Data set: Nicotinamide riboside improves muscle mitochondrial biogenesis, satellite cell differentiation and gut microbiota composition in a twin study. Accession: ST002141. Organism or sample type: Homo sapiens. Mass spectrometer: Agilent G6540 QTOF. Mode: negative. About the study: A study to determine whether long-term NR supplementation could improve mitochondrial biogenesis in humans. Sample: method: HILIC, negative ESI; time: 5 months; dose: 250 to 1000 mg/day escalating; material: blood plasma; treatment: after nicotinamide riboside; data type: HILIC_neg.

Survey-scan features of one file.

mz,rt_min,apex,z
1404.747,4.66,8.9e2,1
962.829,4.68,1.1e3,-
1030.816,4.69,1.2e3,-
894.842,4.69,1.1e3,-
1098.804,4.69,8.8e2,-
1472.730,4.69,7.7e2,-
1234.776,4.70,8.4e2,-
521.000,4.70,8.2e2,-
826.852,4.71,1.2e3,-
758.867,4.72,9.4e2,-
250.994,4.72,7.8e2,-
528.993,4.73,8.2e2,-
382.994,4.74,9.5e2,-
368.990,4.74,8.2e2,-
440.995,4.74,7.8e2,-
376.990,4.76,1.0e3,-
396.994,4.77,8.8e2,-
314.990,4.78,8.5e2,-
408.995,4.79,1.1e3,-
296.997,4.79,8.5e2,-
486.993,4.79,7.8e2,-
522.998,4.80,9.7e2,-
578.867,4.80,9.1e2,-
464.998,4.80,8.7e2,-
484.999,4.80,8.2e2,-
280.983,4.80,8.0e2,-
482.995,4.80,7.7e2,-
268.987,4.81,9.0e2,-
532.997,4.82,1.0e3,-
382.997,4.82,1.0e3,-
324.992,4.82,1.0e3,-
374.993,4.82,9.0e2,-
708.997,4.82,8.1e2,-
502.996,4.82,8.0e2,-
572.999,4.83,9.0e2,-
442.896,4.83,8.4e2,-
597.000,4.83,8.2e2,-
436.999,4.83,7.6e2,-
472.999,4.84,1.1e3,-
300.993,4.84,8.3e2,-
544.997,4.84,8.3e2,-
680.992,4.84,7.7e2,-
338.995,4.85,9.6e2,-
341.000,4.86,8.3e2,-
250.994,4.87,9.1e2,-
633.001,4.87,8.5e2,-
424.991,4.87,7.9e2,-
228.992,4.87,7.8e2,-
412.986,4.88,1.0e3,-
582.995,4.88,9.0e2,-
505.006,4.88,8.7e2,-
569.001,4.88,8.4e2,-
432.995,4.89,8.6e2,-
334.992,4.89,8.0e2,-
272.999,4.90,7.9e2,-
622.998,4.90,7.7e2,-
394.983,4.91,1.0e3,-
443.000,4.91,8.4e2,-
308.998,4.92,9.5e2,-
598.995,4.93,8.9e2,-
620.996,4.93,7.7e2,-
235.008,4.94,1.2e3,-
683.011,4.94,7.8e2,-
307.001,4.95,1.1e3,-
392.983,4.95,1.1e3,-
637.004,4.95,7.7e2,-
520.993,4.96,8.8e2,-
640.998,4.96,8.3e2,-
565.003,4.96,8.3e2,-
426.992,4.98,9.2e2,-
538.996,4.99,1.0e3,-
322.989,4.99,9.1e2,-
508.996,4.99,8.3e2,-
488.997,4.99,7.7e2,-
374.991,5.00,1.1e3,-
348.991,5.00,8.6e2,-
262.993,5.00,8.4e2,-
446.995,5.00,8.1e2,-
342.987,5.00,8.0e2,-
368.994,5.00,8.0e2,-
384.934,5.00,7.9e2,-
647.006,5.00,7.8e2,-
444.988,5.01,9.7e2,-
681.010,5.01,9.4e2,-
386.992,5.01,8.9e2,-
438.994,5.01,8.4e2,-
669.003,5.01,8.4e2,-
458.993,5.01,8.3e2,-
496.995,5.01,8.2e2,-
665.005,5.01,8.1e2,-
370.996,5.01,7.9e2,-
421.003,5.01,7.7e2,-
562.999,5.02,8.7e2,-
470.996,5.02,8.6e2,-
661.004,5.02,8.3e2,-
675.004,5.02,8.0e2,-
179.056,5.02,8.0e2,-
743.009,5.02,7.9e2,-
677.001,5.02,7.8e2,-
434.997,5.03,1.0e3,-
